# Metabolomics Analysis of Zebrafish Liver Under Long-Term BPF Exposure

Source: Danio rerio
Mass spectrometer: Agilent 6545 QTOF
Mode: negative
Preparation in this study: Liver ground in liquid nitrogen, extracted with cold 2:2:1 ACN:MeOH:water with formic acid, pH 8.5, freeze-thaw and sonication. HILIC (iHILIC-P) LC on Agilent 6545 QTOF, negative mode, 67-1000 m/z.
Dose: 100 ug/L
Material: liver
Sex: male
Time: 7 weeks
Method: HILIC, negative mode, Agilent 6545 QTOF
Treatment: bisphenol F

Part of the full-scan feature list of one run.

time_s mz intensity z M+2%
28 246.0 3.6e2 - -
30 119.0 1.3e4 - -
36 101.0 3.9e2 - -
37 143.1 5.7e2 - -
41 173.0 1.6e3 - -
41 208.9 6.5e2 - -
41 83.0 6.1e2 - -
42 272.9 5.0e2 - -
42 143.1 4.8e2 - -
43 101.1 4.9e2 - -
43 154.9 3.8e2 - -
46 136.0 4.2e2 - -
47 169.1 7.3e2 - -
47 171.0 4.7e2 - -
47 183.0 4.4e2 - -
48 116.9 1.5e3 - -
48 336.9 5.3e2 - -
48 258.9 5.1e2 - -
49 150.0 3.0e2 - -
52 499.2 5.7e2 - -
52 485.1 4.6e2 - -
53 865.5 2.4e4 1 14
53 509.3 1.2e4 1 6
53 489.3 2.1e3 1 -
53 534.3 9.6e2 - -
53 381.2 4.1e2 - -
54 325.2 2.1e4 1 4
54 339.2 1.1e4 1 4
54 265.1 4.6e3 1 -
54 484.3 2.5e3 1 -
54 337.2 1.2e3 - -
54 279.2 6.8e2 - -
54 773.5 4.9e2 - -
54 353.2 4.4e2 - -
55 311.2 2.3e4 1 4
55 297.2 7.6e3 1 -
55 605.4 2.6e3 1 -
55 473.3 1.8e3 1 -
55 315.1 1.3e3 - -
55 719.5 7.0e2 - -
56 327.2 1.8e4 1 7
56 362.2 9.3e2 - -
56 309.2 6.9e2 - -
56 269.2 6.2e2 - -
56 321.2 3.8e2 - -
57 283.3 1.3e5 1 1
57 885.6 3.0e4 1 7
57 883.5 2.7e4 1 -
57 834.5 1.9e4 1 15
57 281.3 1.1e4 1 -
57 806.5 1.1e4 1 18
57 279.2 6.7e3 1 -
57 881.5 5.0e3 1 -
57 301.2 2.7e3 1 -
57 909.6 1.8e3 1 -
57 911.6 1.4e3 - -
57 303.2 1.3e3 - -
57 855.5 1.2e3 1 -
57 907.5 1.0e3 1 -
57 309.2 1.0e3 - -
57 832.5 7.6e2 1 -
57 862.6 7.2e2 1 -
57 302.2 5.7e2 - -
57 447.1 5.7e2 - -
57 810.5 5.5e2 - -
57 860.5 5.3e2 - -
57 861.6 4.8e2 - -
57 848.5 4.6e2 - -
57 454.2 4.5e2 - -
57 871.5 3.6e2 - -
58 255.2 2.1e5 1 1
58 227.2 2.2e3 1 21
58 857.5 2.1e3 1 25
58 301.2 1.5e3 1 -
58 253.2 7.7e2 - -
58 241.2 7.3e2 - -
58 297.2 6.9e2 - -
58 555.3 4.8e2 - -
58 277.2 4.1e2 - -
59 293.2 7.8e4 1 -
59 654.3 1.2e4 1 -
59 355.1 2.5e3 1 -
59 626.3 1.9e3 1 -
59 515.3 1.3e3 1 -
59 269.1 1.1e3 - -
59 299.3 5.7e2 - -
59 668.3 4.6e2 - -
59 277.2 4.1e2 - -
60 283.3 4.1e4 - -
60 429.4 3.8e3 1 -
60 312.3 2.5e3 1 -
60 199.2 1.1e3 - -
60 236.1 9.1e2 - -
60 267.2 7.6e2 - -
60 248.1 6.8e2 - -
60 115.1 6.1e2 - -
60 434.3 6.1e2 - -
60 143.1 5.3e2 - -
60 221.2 5.2e2 - -
60 271.2 3.4e2 - -
61 762.5 1.6e4 1 17
61 790.5 5.2e3 1 16
61 788.5 2.1e3 1 -
61 786.5 1.7e3 1 -
61 746.5 7.8e2 - -
61 738.5 7.6e2 - -
61 328.3 6.1e2 - -
61 776.5 5.5e2 - -
61 816.5 5.4e2 1 -
61 101.1 4.7e2 - -
61 282.3 4.6e2 - -
62 697.3 2.5e3 1 -
62 736.5 1.2e3 1 -
62 123.9 8.4e2 - -
62 253.1 5.9e2 - -
62 125.9 5.3e2 - -
62 535.5 4.4e2 - -
62 748.5 2.8e2 - -
63 960.6 1.3e3 1 -
63 239.1 8.5e2 - -
63 740.3 3.4e2 - -
64 157.1 9.8e3 1 -
64 892.6 4.5e3 1 -
64 171.1 3.4e3 - -
64 852.6 1.5e3 1 -
64 938.6 1.1e3 1 -
64 880.6 9.2e2 1 -
64 205.2 4.9e2 - -
64 914.5 4.0e2 - -
64 932.6 4.0e2 - -
64 934.6 3.9e2 - -
64 920.6 3.8e2 - -
65 866.6 4.9e4 1 11
65 840.5 6.3e3 1 -
65 850.6 3.2e3 1 -
65 890.6 3.1e3 1 -
65 844.6 1.3e3 1 -
65 864.5 1.1e3 1 -
65 804.6 7.8e2 1 -
65 912.5 6.7e2 1 -
65 824.5 6.4e2 1 -
65 848.6 4.8e2 - -
65 876.6 4.4e2 - -
65 826.6 3.2e2 - -
65 888.5 3.1e2 - -
66 820.6 8.7e3 1 8
66 818.5 5.5e3 1 -
66 114.9 1.3e3 - -
66 846.6 7.9e2 1 -
66 802.6 5.6e2 - -
66 882.6 5.2e2 - -
66 289.1 4.5e2 - -
66 796.4 3.0e2 - -
66 874.6 2.8e2 - -
66 529.3 2.5e2 - -
67 531.3 2.8e4 1 5
67 143.1 2.3e3 - -
67 165.0 1.3e3 - -
67 115.1 6.2e2 - -
67 238.1 4.1e2 - -
67 768.4 3.7e2 - -
68 113.0 6.5e3 - -
68 69.0 1.1e3 - -
68 498.3 3.8e2 - -
68 239.1 3.0e2 - -
69 966.0 3.2e2 - -
71 129.1 1.2e3 - -
71 801.6 3.3e2 - -
72 763.6 4.3e3 1 14
72 129.1 6.9e2 - -
72 747.6 4.2e2 - -
72 873.7 3.4e2 - -
73 619.3 9.4e2 - -
73 643.3 4.1e2 - -
74 599.3 1.1e3 - -
74 617.3 5.3e2 - -
75 628.3 2.6e3 1 -
75 480.3 2.5e3 1 -
75 524.3 1.8e3 - -
75 237.1 7.8e2 - -
75 650.4 7.2e2 - -
76 242.0 7.7e3 - -
76 582.3 3.6e3 1 -
76 115.1 3.6e3 - -
76 134.0 2.4e3 - -
76 580.3 1.8e3 - -
76 584.4 1.7e3 - -
76 352.3 4.8e2 - -
77 556.3 2.7e4 1 -
77 91.0 1.8e4 1 3
77 103.0 5.4e3 - -
77 452.3 3.1e3 - -
77 213.1 1.2e3 - -
77 198.0 1.1e3 - -
77 75.0 1.0e3 - -
78 101.1 1.2e3 - -
79 89.0 8.4e2 - -
80 169.1 1.4e3 - -
80 171.0 7.9e2 - -
80 214.0 7.7e2 - -
